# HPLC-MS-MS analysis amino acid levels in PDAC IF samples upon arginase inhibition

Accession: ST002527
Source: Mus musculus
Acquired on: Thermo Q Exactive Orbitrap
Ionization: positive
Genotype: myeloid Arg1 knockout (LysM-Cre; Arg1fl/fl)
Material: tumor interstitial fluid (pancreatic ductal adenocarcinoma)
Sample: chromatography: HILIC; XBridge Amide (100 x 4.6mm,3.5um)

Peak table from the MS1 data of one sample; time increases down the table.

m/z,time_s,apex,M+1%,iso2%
153.0900,820,1.7e5,-,-
180.9037,823,4.5e4,-,-
131.1178,825,4.9e5,-,-
155.0869,825,5.6e4,-,-
74.0964,832,5.0e5,-,-
81.0447,834,7.6e5,-,-
123.0552,843,5.6e5,-,-
146.1597,848,6.3e4,-,-
215.2228,849,5.3e5,-,-
146.1591,849,7.2e4,-,-
488.3574,851,3.3e4,-,-
444.3310,852,4.1e4,-,-
400.3049,852,2.9e4,-,-
346.3309,863,2.5e5,23,-
318.2996,863,5.6e4,21,-
372.3465,863,3.8e4,-,-
123.0552,865,6.4e5,-,-
132.0770,865,4.8e4,-,-
286.2485,871,2.1e5,-,-
